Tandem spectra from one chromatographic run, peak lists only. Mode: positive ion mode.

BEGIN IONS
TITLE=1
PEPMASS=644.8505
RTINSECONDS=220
86.0981 161
123.0819 122
129.0668 119
159.0877 91
197.1670 98
199.1097 400
208.1004 108
209.0874 103
227.1062 377
229.1204 91
245.1320 173
265.2318 110
274.0893 96
314.1801 161
326.1920 152
339.1347 138
342.1670 131
344.1839 999
345.1986 126
360.2252 91
394.2480 129
401.8315 117
416.0786 108
425.2141 117
455.2663 515
459.9067 91
482.9291 98
519.2678 110
555.3412 136
559.3358 91
567.3342 98
583.3211 573
584.3217 222
625.3518 94
641.2825 112
641.4711 101
END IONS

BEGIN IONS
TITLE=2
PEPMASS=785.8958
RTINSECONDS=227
130.0536 148
166.0484 121
168.0672 98
184.1107 106
297.1071 98
312.1581 146
342.1934 93
344.1797 96
370.1613 96
388.4798 151
409.2017 189
412.1875 123
508.2780 128
551.1036 98
551.1401 111
579.6547 111
584.3294 106
586.8240 98
614.3118 138
634.9393 133
644.0237 111
670.8062 113
672.8511 106
675.2897 131
688.6580 138
713.8808 108
721.0242 96
736.3528 194
736.3901 128
736.8667 121
737.3662 138
738.3640 161
739.3774 184
768.6492 121
777.3862 206
785.9017 999
END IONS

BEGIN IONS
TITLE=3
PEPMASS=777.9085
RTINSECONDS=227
157.0872 369
158.0898 201
197.1339 125
210.0860 149
229.1641 137
284.9625 120
296.2015 254
310.1444 196
344.1817 259
345.1854 196
366.0880 117
367.2295 122
380.8794 113
381.2168 208
383.2187 125
394.1400 122
395.2595 125
409.2062 481
432.9352 113
437.2160 216
480.2870 472
508.2766 999
509.2913 244
541.5491 129
583.3279 206
584.3217 115
601.3293 141
607.3408 458
612.6037 117
613.8489 163
627.4505 127
629.3262 285
640.6647 117
644.0269 172
681.3622 113
763.4405 134
END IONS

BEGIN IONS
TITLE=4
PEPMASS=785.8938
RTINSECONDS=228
86.0968 23
169.1467 36
225.0873 26
227.1008 23
327.1933 25
344.1869 75
364.1672 27
409.2083 52
481.7261 24
483.2344 47
498.8636 24
501.7793 24
508.2765 55
532.2802 57
545.7459 30
550.7844 37
554.2871 29
595.8224 27
600.8058 31
600.8333 28
630.8187 36
671.8149 23
680.2581 30
713.8524 38
714.3748 23
714.8581 31
730.3627 37
736.3537 39
736.8568 115
739.3674 39
739.8683 72
740.3728 29
756.8926 27
769.5795 23
779.9079 39
785.8969 999
END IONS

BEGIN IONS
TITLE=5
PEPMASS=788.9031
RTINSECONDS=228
169.1350 32
296.1995 36
381.2191 35
409.2088 52
483.2347 39
508.2855 47
578.8179 31
600.3068 30
600.7871 30
614.3134 55
614.8073 42
662.8403 32
717.3862 34
727.3496 30
736.3586 55
736.8593 94
737.3668 52
737.8630 36
739.3739 80
739.8712 80
768.0630 33
777.3746 34
785.8923 999
786.3290 34
786.3962 852
786.8946 408
787.4002 214
788.8980 565
END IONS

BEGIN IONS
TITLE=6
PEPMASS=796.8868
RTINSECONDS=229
195.0200 138
271.1069 104
337.1956 100
342.2444 129
344.1804 318
409.1913 119
411.9214 155
455.2910 115
481.2807 121
489.8451 100
508.2150 104
508.2794 216
509.2824 127
529.5565 112
535.5461 104
617.1221 115
622.0308 144
622.2943 233
623.2925 104
644.0195 108
719.3273 117
742.3245 108
742.8380 104
766.4011 140
770.6747 102
774.8687 999
775.3731 658
775.8894 182
777.8767 212
778.3742 182
793.3820 123
793.6825 112
793.8903 106
794.8499 129
794.8951 191
796.8820 664
END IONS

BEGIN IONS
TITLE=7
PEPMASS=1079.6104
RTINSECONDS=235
342.1776 36
409.2065 99
473.2755 999
474.2796 273
475.2833 59
508.2786 115
509.2796 36
607.3335 38
END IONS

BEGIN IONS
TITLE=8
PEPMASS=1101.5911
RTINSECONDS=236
82.9449 66
126.0562 108
136.0769 68
159.0938 68
162.0625 73
233.1127 91
245.1127 77
360.1665 70
360.2000 81
410.8539 87
426.2382 70
503.2607 73
550.8521 64
622.0032 52
623.0341 54
636.9181 66
644.0080 75
644.0424 77
647.4024 79
693.8187 68
774.2020 93
778.8564 58
803.8843 81
813.3938 75
829.6455 79
852.8975 108
857.2290 68
876.2039 56
905.5995 66
971.6111 85
998.0421 54
1004.0258 93
1008.6788 75
1012.9766 85
1027.9501 66
1101.5945 999
END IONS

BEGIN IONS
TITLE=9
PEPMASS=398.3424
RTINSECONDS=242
84.9594 37
98.9759 33
100.9687 37
115.9588 147
120.9774 45
128.9605 59
131.0008 48
133.0179 35
133.9691 141
135.1129 37
140.0786 60
156.0238 49
167.1492 37
203.0703 44
206.9257 73
208.0420 43
212.9109 48
222.9892 37
232.9826 36
244.1034 57
247.0074 35
248.9846 44
251.1198 45
252.9759 53
253.0771 34
305.1501 53
305.9925 36
309.9847 47
313.8519 59
316.9780 40
319.0329 62
331.9391 32
336.9236 32
362.0972 41
373.2315 49
398.3429 999
END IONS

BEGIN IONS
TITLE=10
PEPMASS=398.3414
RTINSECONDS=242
102.0323 95
112.9930 85
117.9562 78
126.1339 122
131.0014 270
151.0039 65
158.9975 91
160.9265 82
170.0660 91
188.9224 97
188.9532 42
208.9895 57
209.1324 65
212.9801 103
224.9362 95
228.9769 76
243.9394 114
246.9450 103
247.1084 61
248.9172 93
252.9537 78
266.9688 91
276.9045 53
284.9752 76
296.8409 91
302.1082 72
304.9508 89
307.0366 93
319.0267 110
330.9606 87
332.8818 87
349.9643 61
364.8427 85
383.3378 59
398.3374 999
END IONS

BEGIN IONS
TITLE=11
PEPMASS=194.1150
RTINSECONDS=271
79.0563 46
98.0600 90
98.9727 60
107.0506 546
120.0826 42
135.0436 999
136.0487 54
147.0954 45
149.9600 42
152.9418 33
153.0992 62
156.0830 51
176.0920 67
END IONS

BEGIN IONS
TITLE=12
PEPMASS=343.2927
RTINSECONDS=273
87.0280 102
95.0858 107
97.9892 97
131.0015 75
197.1109 117
222.0569 82
236.9983 92
240.2327 999
241.1171 50
268.8090 95
278.8540 132
284.1607 65
285.1471 70
299.0329 85
309.9055 100
331.2072 97
341.1906 152
END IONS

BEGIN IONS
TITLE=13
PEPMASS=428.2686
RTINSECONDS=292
199.1480 33
213.1652 36
245.1554 43
337.2527 45
355.2635 999
356.2685 287
357.2702 40
373.2733 49
411.2223 42
END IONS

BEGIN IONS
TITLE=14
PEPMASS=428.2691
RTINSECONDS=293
147.1154 35
159.1186 33
199.1474 37
245.1519 62
337.2525 45
355.2639 999
356.2671 275
357.2704 45
373.2704 49
411.2236 51
END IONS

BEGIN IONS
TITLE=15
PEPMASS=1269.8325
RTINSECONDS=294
453.2578 146
857.5355 43
861.5477 999
862.5501 511
863.5480 125
END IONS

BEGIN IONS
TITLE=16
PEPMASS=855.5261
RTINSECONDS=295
158.0211 31
355.2651 88
356.1031 37
373.2729 52
431.2763 76
445.2687 22
447.2444 227
448.2458 93
452.0159 24
453.2547 116
454.2761 45
465.2520 643
466.2543 162
467.1972 26
469.2433 55
472.2528 24
480.8817 24
483.2628 111
484.2686 69
486.2859 37
497.2386 23
501.2738 24
510.2103 29
573.6429 33
589.3544 25
597.8354 25
651.2073 23
651.8727 45
687.6494 33
700.2648 27
724.4964 22
747.8669 30
806.4869 24
841.5730 26
853.2522 30
855.5294 999
END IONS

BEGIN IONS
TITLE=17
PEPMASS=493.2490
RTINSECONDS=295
121.1030 39
159.1154 89
177.9300 36
224.9278 39
232.0754 44
262.1021 52
269.1274 40
291.1395 38
335.1320 38
338.2519 46
353.1005 37
366.6734 41
403.2252 49
410.1966 40
411.2291 132
412.2188 63
417.2272 41
429.2354 216
431.2751 136
432.2795 97
435.2538 72
438.2299 46
447.2391 562
448.2467 206
449.2552 68
453.2641 61
454.7372 47
456.2492 61
464.2473 37
465.2491 999
466.2594 167
467.2710 59
469.2343 37
470.2517 58
483.2668 251
484.2662 40
END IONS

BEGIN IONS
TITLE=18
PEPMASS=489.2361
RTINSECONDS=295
80.9487 747
82.9415 88
103.0545 67
122.1032 80
128.9867 67
149.0308 67
171.1158 95
180.0491 90
199.1480 151
225.1579 71
227.1914 112
239.9717 103
257.1075 116
285.0667 80
298.1301 108
309.1443 78
325.1406 95
355.2632 190
356.2647 153
388.1051 77
411.2217 131
429.2252 105
430.0430 67
430.2354 67
431.2807 584
432.2789 306
433.2420 200
447.2442 967
448.2480 211
453.2623 534
454.2606 338
463.2464 118
465.1557 86
465.2551 999
466.2554 174
483.2685 134
END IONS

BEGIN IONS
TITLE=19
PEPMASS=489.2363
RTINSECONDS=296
80.9479 535
83.0475 57
84.0535 57
90.9766 57
121.1025 70
136.1236 76
159.1197 68
161.0254 60
185.1344 58
199.1490 68
213.1642 97
227.1821 66
254.2059 118
263.1789 76
313.0821 66
355.8794 68
394.2060 67
405.6603 113
411.2190 268
420.2214 63
429.2337 544
431.2748 512
432.2732 57
432.3009 60
433.2379 154
434.2407 91
435.2537 77
447.2444 770
447.7376 66
448.2448 121
453.2520 237
454.2634 84
456.2483 108
465.2540 999
466.2529 64
483.2661 205
END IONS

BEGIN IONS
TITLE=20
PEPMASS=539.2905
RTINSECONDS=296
105.0679 97
109.1006 73
132.1004 75
140.0666 77
164.9367 99
194.8662 110
195.0717 80
210.9350 73
228.8538 93
235.1698 86
337.2572 117
355.2613 153
388.2489 80
400.9185 84
412.2370 75
420.3715 108
424.2059 117
429.1981 84
430.2343 71
437.0160 133
447.2413 480
447.7465 115
448.2505 110
449.2497 137
450.2434 150
456.2413 88
465.2487 999
466.2112 73
466.2540 183
466.7126 190
467.2566 146
469.1119 71
483.2570 312
490.0168 91
493.2560 130
505.1943 71
END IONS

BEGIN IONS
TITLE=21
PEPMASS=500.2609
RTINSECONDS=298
82.9451 36
90.9771 53
124.0161 84
139.0838 61
158.9706 66
161.1343 38
164.1168 47
197.0810 52
201.1653 64
225.0258 69
231.1021 44
239.1299 69
245.1526 139
320.9015 66
341.1676 50
355.2632 84
356.1842 48
388.8318 52
399.2244 61
400.2421 66
407.1679 63
409.1923 77
426.2119 84
427.2015 55
428.1645 56
435.2438 88
447.7383 56
453.1875 39
453.2599 999
454.2611 186
454.3000 114
455.2610 95
456.2664 81
465.2780 45
471.2693 55
483.2245 41
END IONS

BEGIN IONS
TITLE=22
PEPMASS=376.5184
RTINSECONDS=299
91.0547 42
95.0868 39
107.0863 44
119.0889 32
121.1019 31
145.1006 68
146.1056 59
149.0958 32
160.1232 40
172.1213 43
199.1496 73
200.1514 79
212.1559 34
213.1614 35
214.1653 103
228.1439 36
228.1871 40
242.1991 50
245.1568 73
246.1590 45
255.2150 63
256.2177 55
260.1729 39
274.1927 53
300.1997 36
302.2236 37
355.2651 44
356.2674 999
357.2702 241
374.2766 61
END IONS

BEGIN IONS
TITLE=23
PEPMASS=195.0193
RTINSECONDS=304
90.0463 54
97.9913 45
107.0504 556
108.0520 103
123.0095 48
123.0905 58
124.0880 35
131.0034 47
131.9509 58
135.0447 999
135.0839 41
136.0490 44
138.9560 68
141.0997 56
148.0241 49
154.0711 38
177.0197 44
180.9284 34
END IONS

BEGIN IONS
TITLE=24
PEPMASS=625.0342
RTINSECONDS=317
393.9709 32
455.9895 30
475.9929 33
477.9909 60
540.0068 165
558.0176 54
622.0290 999
623.0310 176
END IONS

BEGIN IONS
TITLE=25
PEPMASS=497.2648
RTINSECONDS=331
80.9480 221
82.9066 99
83.0610 999
83.0891 133
84.0653 148
84.0764 143
84.9605 107
98.9765 199
116.9835 143
124.9905 201
143.0004 114
191.0077 99
194.9560 92
206.0603 97
221.0488 90
236.9227 82
247.0206 102
247.0684 82
255.0243 95
259.0607 95
264.9564 90
277.0690 177
279.0028 85
285.1577 87
296.8431 158
303.1203 97
304.8926 85
308.9256 148
317.0162 112
366.8858 85
404.8222 104
437.2003 594
438.1999 361
454.1610 90
457.5207 145
495.2406 138
END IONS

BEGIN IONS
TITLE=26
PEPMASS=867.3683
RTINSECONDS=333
162.0096 80
200.9637 151
213.1565 80
224.9388 106
229.1677 80
245.0759 71
276.8652 106
279.8859 80
316.9529 80
322.8439 64
330.9008 60
335.9178 75
372.8633 53
389.1142 109
437.1883 246
438.1817 66
440.8378 97
452.8733 109
453.0902 71
453.1678 999
454.1683 117
455.1837 202
476.8790 124
484.8014 84
496.8382 58
500.9716 51
526.8853 60
538.2621 84
552.9634 93
620.3549 75
647.7491 73
679.0491 60
697.8914 66
713.7792 62
735.7256 71
781.0324 102
END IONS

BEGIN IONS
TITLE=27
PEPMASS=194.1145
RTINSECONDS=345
97.9891 61
105.9792 75
107.0502 648
108.0556 71
108.9461 109
109.1275 41
135.0438 999
136.0508 113
140.0979 63
166.1341 51
167.0650 63
176.0908 83
181.1237 107
188.9172 91
END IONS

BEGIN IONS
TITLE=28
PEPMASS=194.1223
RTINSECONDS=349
82.9331 62
84.9598 155
85.9649 80
98.0601 54
107.0483 985
108.0508 84
109.0694 105
119.0609 89
135.0434 999
136.0454 130
169.0505 97
169.1362 154
169.9766 74
177.1005 97
192.1143 64
END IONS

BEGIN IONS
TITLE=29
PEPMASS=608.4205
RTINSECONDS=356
275.2004 32
339.2685 36
357.2795 999
358.2819 213
359.2881 36
394.2661 35
403.2694 43
412.2759 58
431.2498 139
432.2562 34
449.2572 176
450.2603 35
467.2689 119
608.4188 38
END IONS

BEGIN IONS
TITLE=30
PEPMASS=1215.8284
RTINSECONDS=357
431.2623 42
437.2643 102
823.5396 999
824.5425 444
825.5479 156
829.5562 203
830.5613 45
END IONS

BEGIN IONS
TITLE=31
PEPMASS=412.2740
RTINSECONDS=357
107.0840 96
135.1144 32
147.1174 44
149.1324 31
161.1353 94
167.1079 49
175.1478 55
177.1278 32
187.1490 41
189.1644 31
193.1245 40
195.1404 47
203.1753 42
207.1418 47
209.1522 42
211.1564 31
215.1795 91
221.1574 32
223.1720 36
229.1605 53
229.1949 35
243.2128 42
247.1722 158
248.1782 44
261.1900 67
289.2169 34
321.2540 86
339.2669 110
357.2785 999
358.2840 240
377.2877 35
395.2276 75
395.2648 49
397.2654 39
END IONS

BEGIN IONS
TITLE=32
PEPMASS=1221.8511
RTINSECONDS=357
437.2648 415
438.2671 152
823.5333 67
824.5377 154
825.5433 198
826.5508 54
827.5399 51
829.5553 999
830.5579 522
831.5598 140
832.5588 36
END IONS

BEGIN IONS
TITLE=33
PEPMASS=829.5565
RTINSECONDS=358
357.2866 50
415.2734 39
437.1955 182
437.2648 999
438.1957 110
438.2673 196
439.2700 41
757.5104 52
829.5642 102
END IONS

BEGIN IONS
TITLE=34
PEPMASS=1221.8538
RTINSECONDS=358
437.2639 756
438.2663 279
455.2761 63
629.6644 40
635.3998 31
791.4891 46
814.0852 31
823.5353 76
824.5416 205
825.5395 317
826.5500 65
827.5263 82
828.5430 50
829.4099 31
829.5568 999
830.5626 618
831.5620 221
END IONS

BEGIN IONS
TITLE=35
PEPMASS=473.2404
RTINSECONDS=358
80.9486 445
82.9457 309
161.1135 79
181.1024 107
187.1045 84
201.0115 111
209.0008 120
256.9075 77
301.1432 82
303.0537 93
345.0564 125
373.1888 118
375.1221 75
376.6816 59
378.2022 79
395.2323 141
399.1803 111
405.8368 50
413.2491 198
414.2349 75
415.2342 75
415.2769 549
417.2725 148
431.2519 561
431.6614 66
433.2871 195
434.3080 52
434.9654 68
437.2677 513
449.2528 999
450.2555 200
467.2679 236
END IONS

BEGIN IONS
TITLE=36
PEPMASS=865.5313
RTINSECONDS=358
80.9478 139
82.9341 38
82.9481 106
173.1285 51
189.1665 46
193.1301 51
266.2871 60
317.1403 52
329.1834 42
338.2777 45
357.2712 37
374.1741 34
394.8978 47
415.2860 99
416.2912 40
422.8758 39
431.2534 39
434.2935 35
437.2638 192
438.2657 59
449.2505 35
473.2402 999
474.2497 282
474.9731 33
475.2408 227
476.2482 46
505.2437 39
542.2621 40
569.2007 50
649.2236 63
735.1915 35
746.4378 33
823.5569 48
824.5419 91
844.9552 47
845.5254 46
END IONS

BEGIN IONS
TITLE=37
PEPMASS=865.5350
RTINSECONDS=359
80.9483 88
82.9520 84
128.9524 59
148.9549 55
226.9616 69
260.1284 41
288.9250 56
313.1515 58
324.1047 40
339.2731 54
415.2442 41
415.2812 89
437.2674 172
438.2553 89
439.1947 92
439.2733 80
450.1720 38
450.2483 62
471.2782 38
472.2316 78
473.2386 999
474.2435 377
475.2334 207
476.2505 81
599.1902 81
609.2029 45
726.9006 44
735.1174 54
760.2693 43
767.1441 51
793.2371 49
829.2573 60
833.1339 58
836.3549 66
842.4036 49
863.1590 52
END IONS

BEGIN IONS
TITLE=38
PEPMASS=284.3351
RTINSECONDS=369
90.9766 129
97.9667 111
105.0325 86
130.9982 68
173.1379 79
181.9912 77
186.1145 136
195.0367 111
206.9238 52
232.0630 84
241.1157 86
245.1526 89
257.8861 95
281.1383 52
282.3278 111
284.3311 999
END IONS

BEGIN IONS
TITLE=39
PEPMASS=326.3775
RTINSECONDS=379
83.0638 132
128.9536 57
161.0731 62
164.9303 66
176.0907 72
183.0787 100
186.2253 178
197.0821 42
214.0661 47
237.1094 61
239.1298 42
254.0996 79
283.0495 70
310.2933 83
326.3819 999
END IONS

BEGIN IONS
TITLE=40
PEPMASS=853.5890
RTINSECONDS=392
92.9506 59
128.9541 67
144.9288 65
174.9544 55
186.0750 57
200.9496 153
216.9342 67
226.9528 149
239.0137 57
310.8740 114
310.9282 253
317.9023 72
336.9290 118
349.2695 61
373.1964 88
375.9095 121
378.9109 65
379.2389 69
399.9004 127
403.0863 65
443.9539 88
446.9032 67
447.8807 59
472.8775 69
550.7614 57
551.8068 63
582.8741 71
595.8773 74
624.8364 55
674.6200 76
724.7101 67
743.8633 71
750.6970 72
847.7331 59
850.0884 80
853.5798 999
END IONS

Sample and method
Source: Prevotella disiens
Instrument: maXis
Preparation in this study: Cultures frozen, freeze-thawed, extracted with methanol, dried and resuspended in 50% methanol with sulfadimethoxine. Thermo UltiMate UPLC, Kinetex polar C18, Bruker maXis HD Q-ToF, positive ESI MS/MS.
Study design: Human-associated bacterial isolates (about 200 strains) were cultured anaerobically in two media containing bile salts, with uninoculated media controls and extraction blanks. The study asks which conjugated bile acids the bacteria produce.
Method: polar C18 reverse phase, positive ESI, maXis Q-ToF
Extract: methanol
Time: 72 h anaerobic incubation
Material: bacterial culture
Strain: Prevotella disiens DNF00882
Medium: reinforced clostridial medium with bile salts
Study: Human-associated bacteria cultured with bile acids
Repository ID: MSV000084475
